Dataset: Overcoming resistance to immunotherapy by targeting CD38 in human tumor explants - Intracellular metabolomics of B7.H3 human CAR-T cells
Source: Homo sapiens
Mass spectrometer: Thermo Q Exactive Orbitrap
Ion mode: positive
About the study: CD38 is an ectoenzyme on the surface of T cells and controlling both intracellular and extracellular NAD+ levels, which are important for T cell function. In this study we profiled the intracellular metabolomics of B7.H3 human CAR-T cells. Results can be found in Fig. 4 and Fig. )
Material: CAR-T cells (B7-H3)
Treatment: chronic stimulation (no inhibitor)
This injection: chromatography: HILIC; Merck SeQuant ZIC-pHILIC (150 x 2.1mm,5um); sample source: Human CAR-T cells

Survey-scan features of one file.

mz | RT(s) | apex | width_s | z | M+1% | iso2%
98.071 | 254 | 7.2e6 | 14 | - | - | -
368.136 | 255 | 5.2e6 | 14 | 1 | 15 | -
157.097 | 257 | 4.4e7 | 24 | 1 | 8 | -
120.066 | 257 | 5.5e6 | 21 | 1 | 6 | -
112.087 | 258 | 1.2e7 | 15 | 1 | 5 | -
130.050 | 258 | 7.0e6 | 14 | 1 | 6 | -
137.082 | 258 | 5.9e6 | 8 | 1 | 8 | 30
140.082 | 258 | 5.5e6 | 15 | - | - | -
122.071 | 258 | 4.9e6 | 15 | 1 | 7 | -
151.098 | 258 | 4.2e6 | 13 | - | - | -
110.071 | 258 | 4.0e6 | 15 | - | - | -
136.087 | 258 | 3.7e6 | 14 | - | - | -
154.098 | 258 | 3.4e6 | 14 | - | - | -
163.098 | 258 | 2.8e6 | 17 | - | - | -
179.093 | 258 | 2.8e6 | 14 | - | - | -
206.103 | 258 | 2.7e6 | 8 | - | - | -
85.076 | 261 | 1.0e7 | 5 | - | - | -
125.071 | 262 | 1.1e7 | 8 | - | - | -
112.039 | 262 | 5.3e6 | 8 | - | - | -
103.087 | 262 | 3.9e6 | 6 | - | - | -
186.076 | 262 | 3.7e6 | 14 | 1 | 9 | -
101.071 | 263 | 4.6e6 | 14 | - | - | -
136.062 | 265 | 1.5e7 | 12 | 1 | 6 | -
125.071 | 265 | 1.1e7 | 10 | - | - | -
143.082 | 266 | 1.4e8 | 19 | 1 | 7 | -
155.082 | 266 | 4.5e6 | 17 | 1 | 6 | -
298.104 | 268 | 2.9e6 | 44 | 1 | 18 | -
210.134 | 270 | 7.2e6 | 17 | 1 | 9 | -
218.139 | 271 | 1.1e8 | 21 | 1 | 11 | 1
204.087 | 272 | 6.2e6 | 17 | 1 | 9 | -
124.087 | 273 | 1.7e7 | 8 | 1 | 6 | -
214.071 | 276 | 6.0e6 | 17 | 1 | 11 | -
117.085 | 277 | 7.5e7 | 15 | 1 | 4 | -
114.066 | 277 | 3.0e7 | 16 | - | - | -
128.034 | 277 | 3.4e6 | 15 | 1 | 7 | -
129.066 | 279 | 5.5e6 | 15 | - | - | -
137.082 | 279 | 5.0e6 | 5 | - | - | -
179.093 | 279 | 2.6e6 | 5 | - | - | -
212.103 | 280 | 9.5e6 | 19 | 1 | 10 | -
144.102 | 280 | 4.0e6 | 28 | 1 | 8 | -
289.056 | 282 | 1.1e8 | 22 | 1 | 12 | 2
311.038 | 282 | 1.0e7 | 19 | 1 | 13 | -
125.071 | 282 | 8.9e6 | 9 | - | - | -
215.103 | 282 | 8.4e6 | 17 | - | - | -
201.087 | 282 | 3.6e6 | 24 | 1 | 10 | -
278.087 | 283 | 3.0e6 | 17 | 1 | 12 | -
98.071 | 286 | 6.8e6 | 7 | - | - | -
137.082 | 286 | 4.7e6 | 6 | - | - | -
140.082 | 286 | 4.4e6 | 6 | - | - | -
101.071 | 286 | 4.2e6 | 6 | - | - | -
173.045 | 288 | 5.3e6 | 21 | 1 | 8 | -
464.162 | 290 | 1.1e7 | 15 | 1 | 14 | 4
155.034 | 290 | 4.3e6 | 19 | 1 | 7 | -
229.082 | 290 | 2.6e6 | 37 | - | - | -
120.081 | 292 | 1.9e7 | 15 | 1 | 10 | -
230.114 | 292 | 7.9e6 | 19 | 1 | 11 | -
250.092 | 292 | 5.1e6 | 22 | - | - | -
130.159 | 292 | 3.5e6 | 9 | - | - | -
245.113 | 292 | 2.7e6 | 22 | - | - | -
278.114 | 292 | 2.6e6 | 20 | - | - | -
176.114 | 293 | 1.5e8 | 16 | 1 | 0 | 1
129.105 | 293 | 8.9e7 | 16 | - | - | -
166.087 | 293 | 2.8e7 | 15 | 1 | 9 | -
128.102 | 293 | 6.9e6 | 16 | - | - | -
154.098 | 294 | 4.1e6 | 19 | - | - | -
175.111 | 295 | 1.2e7 | 15 | - | - | -
120.066 | 295 | 6.5e6 | 17 | - | - | -
124.087 | 297 | 1.2e7 | 5 | - | - | -
98.071 | 297 | 4.5e6 | 6 | - | - | -
85.076 | 298 | 6.4e6 | 3 | - | - | -
103.087 | 298 | 3.0e6 | 5 | - | - | -
120.066 | 299 | 7.4e6 | 7 | - | - | -
157.061 | 301 | 2.0e7 | 36 | 1 | 7 | -
118.086 | 302 | 4.6e6 | 201 | - | - | -
129.066 | 304 | 4.8e6 | 13 | 1 | 6 | -
187.108 | 306 | 4.4e7 | 14 | 1 | 9 | -
104.071 | 306 | 6.6e6 | 17 | - | - | -
113.071 | 306 | 3.4e6 | 41 | - | - | -
171.077 | 306 | 2.8e6 | 31 | - | - | -
231.098 | 307 | 8.6e7 | 20 | 1 | 10 | 1
158.118 | 311 | 6.1e7 | 16 | 1 | 9 | -
140.107 | 311 | 1.0e7 | 15 | 1 | 9 | -
291.119 | 311 | 6.9e6 | 17 | 1 | 13 | 3
111.081 | 311 | 6.8e6 | 10 | 1 | 10 | -
273.120 | 311 | 4.9e6 | 17 | - | - | -
148.061 | 312 | 4.8e7 | 63 | - | - | -
120.066 | 312 | 9.1e6 | 23 | - | - | -
185.092 | 314 | 4.1e7 | 21 | 1 | 8 | -
137.046 | 314 | 1.1e7 | 17 | 1 | 6 | -
129.105 | 314 | 3.8e6 | 8 | - | - | -
124.063 | 314 | 2.8e6 | 20 | - | - | -
202.071 | 319 | 1.9e7 | 16 | 1 | 9 | 1
130.159 | 319 | 4.8e6 | 24 | - | - | -
142.050 | 319 | 3.1e6 | 15 | 1 | 10 | -
137.071 | 320 | 1.7e7 | 16 | 1 | 8 | -
154.098 | 320 | 5.1e6 | 16 | 1 | 10 | -
137.082 | 320 | 3.7e6 | 7 | - | - | -
140.082 | 320 | 3.7e6 | 7 | - | - | -
155.082 | 321 | 1.4e7 | 16 | - | - | -
98.071 | 321 | 4.5e6 | 8 | - | - | -
101.071 | 321 | 4.2e6 | 5 | - | - | -
92.110 | 321 | 3.9e6 | 5 | - | - | -
173.092 | 322 | 2.9e8 | 15 | 1 | 8 | -
149.064 | 322 | 2.9e6 | 57 | - | - | -
104.071 | 326 | 5.4e6 | 34 | 1 | 7 | -
111.056 | 326 | 3.5e6 | 17 | 1 | 7 | -
120.066 | 329 | 7.3e6 | 20 | - | - | -
139.119 | 331 | 7.7e7 | 16 | 1 | 1 | -
132.102 | 331 | 3.9e7 | 16 | 1 | 6 | -
92.110 | 331 | 1.4e7 | 16 | - | - | -
86.097 | 331 | 8.3e6 | 16 | 1 | 6 | -
138.116 | 331 | 3.0e6 | 16 | - | - | -
73.076 | 334 | 4.6e6 | 20 | - | - | -
230.114 | 337 | 1.4e7 | 17 | 1 | 10 | -
130.159 | 337 | 5.1e6 | 67 | - | - | -
153.066 | 337 | 3.7e6 | 21 | 1 | 8 | -
98.071 | 337 | 2.8e6 | 9 | - | - | -
204.123 | 344 | 1.1e8 | 18 | 1 | 10 | 1
144.102 | 349 | 5.1e6 | 20 | 1 | 9 | -
215.067 | 350 | 4.7e6 | 56 | - | - | -
162.076 | 351 | 3.4e6 | 25 | 1 | 7 | -
195.038 | 352 | 2.5e6 | 15 | 1 | 6 | -
160.134 | 355 | 3.1e6 | 12 | 1 | 9 | -
132.102 | 358 | 3.5e7 | 20 | - | - | -
92.110 | 358 | 1.5e7 | 19 | - | - | -
86.097 | 358 | 9.6e6 | 19 | 1 | 5 | -
139.119 | 359 | 6.9e7 | 19 | 1 | 0 | -
118.087 | 361 | 1.3e8 | 16 | 1 | 0 | -
137.046 | 361 | 1.2e7 | 19 | - | - | -
119.090 | 361 | 7.2e6 | 16 | 1 | 3 | -
217.082 | 361 | 2.7e6 | 16 | 1 | 9 | -
155.054 | 370 | 2.3e7 | 13 | 1 | 3 | -
133.072 | 370 | 1.1e7 | 12 | 1 | 3 | -
173.056 | 371 | 1.1e7 | 14 | 1 | 7 | -
150.059 | 375 | 9.1e6 | 8 | - | - | -
188.071 | 376 | 4.0e6 | 18 | 1 | 14 | -
205.098 | 377 | 3.0e6 | 19 | - | - | -
150.059 | 380 | 9.9e6 | 6 | 1 | 6 | -
109.064 | 380 | 3.8e6 | 19 | - | - | -
203.103 | 382 | 1.1e8 | 15 | 1 | 9 | 1
156.072 | 382 | 7.1e7 | 21 | - | - | -
138.049 | 382 | 2.2e7 | 20 | - | - | -
125.071 | 382 | 1.3e7 | 9 | 1 | 7 | -
184.108 | 382 | 7.9e6 | 22 | 1 | 10 | -
155.069 | 382 | 3.3e6 | 20 | - | - | -
158.068 | 382 | 3.2e6 | 20 | - | - | -
137.071 | 384 | 2.5e6 | 44 | 1 | 8 | -
125.071 | 385 | 1.5e7 | 13 | - | - | -
142.098 | 385 | 1.0e7 | 22 | 1 | 7 | -
172.108 | 385 | 8.5e6 | 18 | 1 | 8 | 2
167.082 | 386 | 9.6e6 | 16 | 1 | 9 | -
118.123 | 386 | 3.2e6 | 12 | 1 | 7 | -
146.118 | 389 | 7.4e7 | 12 | 1 | 8 | -
102.055 | 391 | 6.0e6 | 28 | 1 | 5 | -
120.066 | 391 | 4.7e6 | 12 | 1 | 5 | -
90.055 | 391 | 3.2e6 | 24 | 1 | 5 | -
141.066 | 396 | 8.3e6 | 14 | 1 | 6 | -
159.077 | 396 | 6.8e6 | 14 | 1 | 6 | -
119.082 | 400 | 3.3e6 | 29 | 1 | 5 | 21
166.108 | 402 | 4.1e6 | 13 | 1 | 7 | -
166.098 | 403 | 1.0e7 | 17 | 1 | 9 | -
227.087 | 408 | 5.6e6 | 14 | 1 | 5 | -
214.119 | 408 | 3.4e6 | 19 | 1 | 10 | -
104.071 | 417 | 3.8e6 | 71 | - | - | -
144.982 | 417 | 2.9e6 | 97 | - | - | -
173.056 | 419 | 9.1e6 | 12 | 1 | 6 | -
195.038 | 419 | 6.6e6 | 11 | 1 | 7 | -
202.119 | 421 | 6.5e6 | 28 | 1 | 9 | -
245.077 | 425 | 8.5e7 | 9 | 1 | 10 | 1
155.082 | 425 | 7.1e6 | 18 | 1 | 7 | -
287.088 | 425 | 2.8e6 | 15 | 1 | 12 | -
201.087 | 426 | 1.3e7 | 9 | 1 | 9 | -
256.093 | 428 | 5.8e7 | 7 | 1 | 11 | 1
257.077 | 428 | 2.5e7 | 7 | 1 | 11 | 1
139.051 | 428 | 1.8e7 | 7 | 1 | 6 | -
88.076 | 428 | 7.8e6 | 14 | 1 | 4 | -
190.108 | 428 | 5.9e6 | 8 | 1 | 8 | -
186.040 | 428 | 4.7e6 | 8 | 1 | 8 | -
276.072 | 428 | 4.6e6 | 7 | 1 | 12 | -
127.050 | 428 | 4.5e6 | 7 | 1 | 5 | -
358.125 | 428 | 4.3e6 | 9 | 1 | 16 | -
230.114 | 428 | 3.8e6 | 8 | 1 | 12 | -
347.109 | 428 | 3.6e6 | 7 | 1 | 13 | -
214.083 | 428 | 3.4e6 | 6 | 1 | 6 | -
184.108 | 428 | 3.3e6 | 10 | - | - | -
172.024 | 428 | 3.2e6 | 7 | - | - | -
340.114 | 428 | 3.0e6 | 9 | 1 | 16 | -
170.093 | 429 | 8.6e6 | 10 | 1 | 8 | 2
157.061 | 430 | 6.5e7 | 8 | 1 | 7 | 1
124.100 | 431 | 4.7e7 | 9 | - | - | -
118.087 | 431 | 2.1e7 | 13 | 1 | 6 | -
77.091 | 431 | 1.2e7 | 9 | - | - | -
102.055 | 431 | 5.3e6 | 6 | - | - | -
303.083 | 432 | 7.3e6 | 10 | 1 | 11 | -
124.087 | 433 | 7.0e6 | 5 | 1 | 5 | -
278.124 | 433 | 3.1e6 | 12 | 1 | 15 | -
217.082 | 433 | 2.7e6 | 9 | 1 | 9 | -
120.066 | 436 | 8.1e7 | 14 | 1 | 4 | 1
102.055 | 437 | 6.2e6 | 7 | - | - | -
117.074 | 439 | 1.1e7 | 9 | 1 | 2 | -
83.061 | 440 | 2.8e6 | 8 | - | - | -
75.076 | 441 | 1.3e7 | 8 | - | - | -
121.081 | 441 | 1.1e7 | 15 | - | - | -
229.082 | 441 | 5.9e6 | 30 | 1 | 11 | -
122.085 | 443 | 3.3e8 | 14 | 1 | 0 | -
116.071 | 443 | 2.0e8 | 14 | 1 | 0 | -
70.065 | 443 | 4.1e6 | 14 | 1 | 6 | -
117.074 | 444 | 1.0e7 | 9 | 1 | 2 | -
175.072 | 447 | 2.6e6 | 19 | - | - | -
257.077 | 448 | 1.3e7 | 13 | 1 | 12 | 1
275.088 | 450 | 1.1e7 | 24 | 1 | 12 | 2
279.059 | 451 | 5.0e6 | 13 | 1 | 13 | -
130.068 | 451 | 2.7e6 | 5 | - | - | -
247.093 | 452 | 3.1e7 | 14 | 1 | 10 | 1
256.093 | 453 | 3.3e8 | 14 | 1 | 11 | 1
212.103 | 453 | 3.2e7 | 14 | 1 | 9 | 1
184.108 | 453 | 4.4e6 | 17 | 1 | 9 | -
166.098 | 453 | 4.0e6 | 20 | 1 | 8 | -
257.090 | 453 | 3.2e6 | 14 | - | - | -
263.076 | 455 | 2.7e7 | 22 | 1 | 11 | -
130.068 | 455 | 5.5e6 | 5 | - | - | -
187.072 | 457 | 6.6e6 | 16 | - | - | -
165.055 | 457 | 3.6e6 | 14 | 1 | 8 | -
182.082 | 458 | 1.4e7 | 14 | 1 | 10 | -
192.109 | 459 | 7.3e7 | 13 | - | - | -
145.100 | 459 | 1.7e7 | 14 | - | - | -
174.085 | 459 | 1.5e7 | 13 | - | - | -
245.066 | 459 | 8.7e6 | 21 | 1 | 13 | -
130.068 | 459 | 5.8e6 | 8 | - | - | -
191.106 | 459 | 4.5e6 | 13 | - | - | -
136.076 | 459 | 3.8e6 | 15 | 1 | 9 | -
180.087 | 459 | 3.0e6 | 5 | - | - | -
156.075 | 459 | 3.0e6 | 14 | - | - | -
127.076 | 460 | 3.4e6 | 13 | - | - | -
170.093 | 460 | 3.1e6 | 16 | 1 | 8 | 6
171.077 | 461 | 7.7e6 | 14 | 1 | 10 | 13
189.087 | 463 | 1.7e7 | 13 | 1 | 8 | -
217.082 | 465 | 2.3e7 | 17 | 1 | 9 | 1
202.119 | 465 | 9.1e6 | 19 | 1 | 10 | -
104.071 | 469 | 6.1e6 | 20 | - | - | -
83.061 | 469 | 3.9e6 | 142 | - | - | -
162.113 | 470 | 2.5e8 | 13 | 1 | 8 | 1
160.134 | 473 | 5.5e6 | 13 | 1 | 9 | 4
146.118 | 474 | 2.5e7 | 13 | 1 | 8 | -
89.035 | 475 | 3.3e6 | 13 | - | - | -
144.102 | 476 | 3.3e6 | 15 | 1 | 11 | -
124.087 | 479 | 2.9e6 | 37 | - | - | -
274.104 | 480 | 9.9e7 | 19 | 1 | 11 | 1
230.114 | 481 | 1.6e7 | 19 | 1 | 10 | 1
175.108 | 482 | 3.4e6 | 13 | 1 | 7 | -
130.159 | 482 | 3.3e6 | 45 | - | - | -
155.045 | 483 | 7.0e6 | 13 | 1 | 6 | -
195.038 | 484 | 3.9e6 | 13 | 1 | 8 | -
219.098 | 490 | 7.6e6 | 15 | 1 | 9 | -
74.097 | 490 | 5.1e6 | 17 | 1 | 6 | -
168.077 | 490 | 4.7e6 | 12 | 1 | 8 | -
261.108 | 490 | 3.4e6 | 12 | 1 | 11 | -
232.082 | 491 | 4.3e6 | 12 | 1 | 10 | -
166.054 | 494 | 1.2e7 | 12 | 1 | 6 | 6
172.067 | 495 | 3.5e7 | 12 | - | - | -
154.044 | 495 | 3.4e6 | 12 | - | - | -
118.086 | 497 | 8.3e6 | 44 | - | - | -
225.048 | 498 | 2.8e6 | 8 | - | - | -
203.067 | 499 | 3.0e7 | 9 | 1 | 8 | -
185.056 | 499 | 1.2e7 | 9 | 1 | 8 | -
167.045 | 499 | 5.1e6 | 9 | - | - | -
137.035 | 499 | 3.6e6 | 9 | 1 | 7 | -
187.072 | 501 | 1.1e7 | 10 | 1 | 7 | -
247.093 | 501 | 1.1e7 | 13 | 1 | 9 | 2
178.071 | 503 | 3.4e6 | 9 | 1 | 6 | 4
214.071 | 504 | 1.6e7 | 12 | 1 | 9 | -
247.058 | 504 | 3.1e6 | 10 | 1 | 7 | -
277.103 | 505 | 1.3e7 | 17 | 1 | 11 | -
104.071 | 506 | 6.2e6 | 45 | - | - | -
229.082 | 506 | 5.3e6 | 13 | 1 | 10 | -
217.082 | 507 | 2.3e7 | 10 | 1 | 9 | 1
258.110 | 507 | 6.1e6 | 12 | 1 | 9 | -
403.147 | 507 | 3.0e6 | 10 | 1 | 16 | -
155.045 | 509 | 8.1e6 | 10 | 1 | 6 | -
114.092 | 509 | 3.6e6 | 66 | 1 | 7 | -
244.082 | 510 | 6.3e7 | 9 | 1 | 11 | 1
132.102 | 510 | 1.2e7 | 60 | 1 | 7 | -
174.088 | 510 | 5.9e6 | 12 | 1 | 7 | 12
234.077 | 510 | 3.3e6 | 60 | - | - | -
143.045 | 510 | 2.8e6 | 9 | - | - | -
212.095 | 512 | 7.7e7 | 35 | 1 | 7 | 5
239.139 | 512 | 3.9e6 | 36 | 1 | 12 | -
202.035 | 516 | 1.8e7 | 9 | 1 | 7 | 1
230.114 | 516 | 4.1e6 | 16 | 1 | 11 | -
319.077 | 517 | 6.7e6 | 13 | 1 | 13 | 2
156.029 | 517 | 5.2e6 | 18 | 1 | 8 | -
173.056 | 517 | 3.1e6 | 21 | - | - | -
191.067 | 517 | 2.7e6 | 25 | 1 | 7 | -
219.098 | 520 | 1.2e7 | 14 | 1 | 9 | -
192.051 | 520 | 1.1e7 | 17 | 1 | 7 | -
166.091 | 520 | 3.1e6 | 21 | - | - | -
338.051 | 521 | 4.6e6 | 13 | - | - | -
713.068 | 525 | 1.7e7 | 12 | 1 | 6 | 82
711.071 | 525 | 1.4e7 | 13 | 1 | 7 | -
717.062 | 525 | 7.6e6 | 12 | 1 | 7 | 42
709.074 | 525 | 7.2e6 | 12 | 1 | 7 | -
499.058 | 525 | 4.5e6 | 12 | - | - | -
446.054 | 525 | 4.2e6 | 13 | - | - | -
444.057 | 525 | 4.0e6 | 12 | - | - | -
340.048 | 525 | 3.4e6 | 13 | - | - | -
501.055 | 525 | 3.2e6 | 12 | - | - | -
497.061 | 525 | 3.0e6 | 13 | - | - | -
448.051 | 525 | 2.9e6 | 15 | - | - | -
165.088 | 528 | 1.1e8 | 16 | - | - | -
125.076 | 528 | 1.9e7 | 9 | - | - | -
120.066 | 528 | 1.3e7 | 8 | 1 | 5 | -
107.066 | 528 | 3.1e6 | 8 | - | - | -
203.067 | 528 | 3.0e6 | 8 | 1 | 6 | -
187.069 | 528 | 2.9e6 | 7 | - | - | -
104.107 | 529 | 1.2e8 | 7 | - | - | -
132.077 | 529 | 4.9e7 | 5 | - | - | -
440.062 | 529 | 1.9e7 | 5 | 1 | 17 | -
156.077 | 529 | 1.5e7 | 10 | 1 | 8 | -
118.079 | 529 | 1.4e7 | 26 | - | - | -
233.077 | 529 | 7.8e6 | 10 | - | - | -
439.066 | 529 | 4.4e6 | 6 | - | - | -
446.160 | 529 | 3.5e6 | 6 | - | - | -
164.085 | 529 | 2.9e6 | 26 | - | - | -
362.084 | 530 | 6.0e7 | 8 | 1 | 10 | 3
361.088 | 530 | 1.6e7 | 8 | - | - | -
336.088 | 532 | 2.5e7 | 10 | 1 | 11 | 3
284.107 | 532 | 1.6e7 | 10 | 1 | 11 | -
261.605 | 532 | 2.6e6 | 6 | - | - | -
258.110 | 533 | 1.6e9 | 14 | 1 | 9 | 1
441.164 | 533 | 4.5e7 | 14 | 1 | 20 | 3
184.074 | 533 | 9.7e6 | 15 | 1 | 7 | -
262.103 | 533 | 9.4e6 | 8 | - | - | -
515.214 | 533 | 8.5e6 | 7 | 1 | 20 | -
283.110 | 533 | 3.8e6 | 10 | - | - | -
132.077 | 534 | 7.1e7 | 8 | 1 | 4 | -
280.092 | 534 | 2.6e7 | 13 | 1 | 11 | -
125.000 | 534 | 5.2e6 | 10 | - | - | -
296.066 | 534 | 3.1e6 | 10 | - | - | -
258.125 | 535 | 8.8e6 | 14 | - | - | -
259.108 | 535 | 5.3e6 | 16 | - | - | -
258.092 | 535 | 5.0e6 | 11 | - | - | -
94.062 | 535 | 3.5e6 | 5 | - | - | -
258.000 | 535 | 2.7e6 | 13 | - | - | -
104.107 | 536 | 2.8e8 | 16 | 1 | 5 | -
132.066 | 536 | 2.8e7 | 7 | - | - | -
432.144 | 536 | 3.6e6 | 10 | 1 | 19 | -
132.066 | 541 | 3.0e7 | 7 | 1 | 6 | -
94.062 | 542 | 9.9e6 | 9 | - | - | -
90.055 | 542 | 6.5e6 | 10 | 1 | 4 | -
129.066 | 542 | 5.0e6 | 10 | 1 | 6 | -
165.088 | 545 | 7.6e7 | 21 | - | - | -
275.088 | 545 | 1.3e7 | 12 | 1 | 12 | 1
132.102 | 545 | 1.2e7 | 8 | - | - | -
118.086 | 545 | 5.1e6 | 8 | - | - | -
277.103 | 545 | 3.0e6 | 10 | 1 | 15 | -
273.120 | 545 | 2.8e6 | 12 | 1 | 13 | -
104.071 | 548 | 3.5e6 | 14 | - | - | -
132.102 | 549 | 1.4e7 | 6 | - | - | -
156.077 | 549 | 9.2e6 | 6 | - | - | -
114.092 | 549 | 3.9e6 | 15 | - | - | -
197.092 | 551 | 7.1e6 | 20 | 1 | 10 | -
170.058 | 551 | 4.9e6 | 12 | 1 | 5 | -
348.071 | 551 | 4.8e6 | 13 | 1 | 12 | -
95.061 | 551 | 3.1e6 | 6 | - | - | -
120.066 | 552 | 6.4e6 | 12 | 1 | 6 | -
146.093 | 554 | 1.9e7 | 10 | 1 | 5 | 1
86.097 | 555 | 4.3e6 | 30 | - | - | -
84.045 | 557 | 7.9e6 | 12 | 1 | 6 | -
171.077 | 557 | 5.3e6 | 13 | 1 | 7 | -
169.059 | 557 | 2.8e6 | 9 | 1 | 5 | -
147.077 | 558 | 1.9e8 | 13 | 1 | 6 | 1
130.050 | 558 | 1.8e8 | 12 | 1 | 0 | 1
249.108 | 558 | 5.6e7 | 15 | 1 | 10 | 1
664.117 | 558 | 9.6e6 | 13 | 1 | 26 | 6
131.053 | 558 | 9.2e6 | 13 | 1 | 2 | -
123.055 | 560 | 8.7e6 | 15 | 1 | 7 | -
104.071 | 563 | 3.3e6 | 12 | - | - | -
126.022 | 564 | 4.7e7 | 12 | 1 | 2 | 5
133.061 | 566 | 1.5e7 | 9 | 1 | 4 | -
420.108 | 567 | 3.9e6 | 10 | 1 | 19 | 6
104.071 | 569 | 3.0e7 | 7 | - | - | -
132.102 | 569 | 1.6e7 | 20 | - | - | -
423.111 | 569 | 1.5e7 | 10 | 1 | 14 | 3
95.061 | 569 | 8.7e6 | 29 | 1 | 5 | -
90.055 | 569 | 6.9e6 | 10 | 1 | 3 | -
112.087 | 569 | 3.6e6 | 29 | - | - | -
263.088 | 572 | 2.2e7 | 10 | 1 | 10 | 1
104.071 | 574 | 3.5e7 | 10 | 1 | 4 | -
118.086 | 574 | 6.6e6 | 42 | 1 | 6 | -
87.044 | 574 | 6.3e6 | 10 | 1 | 5 | -
86.060 | 574 | 5.8e6 | 12 | 1 | 4 | -
191.067 | 574 | 3.0e6 | 38 | - | - | -
274.104 | 576 | 6.3e6 | 20 | 1 | 11 | 2
302.099 | 578 | 5.1e6 | 16 | 1 | 13 | -
308.091 | 582 | 3.3e7 | 10 | 1 | 10 | 4
132.102 | 582 | 1.7e7 | 67 | 1 | 7 | -
311.095 | 582 | 9.7e6 | 10 | 1 | 8 | 5
114.092 | 582 | 4.9e6 | 122 | 1 | 8 | -
330.073 | 582 | 3.7e6 | 12 | 1 | 11 | 4
110.057 | 584 | 4.0e6 | 8 | - | - | -
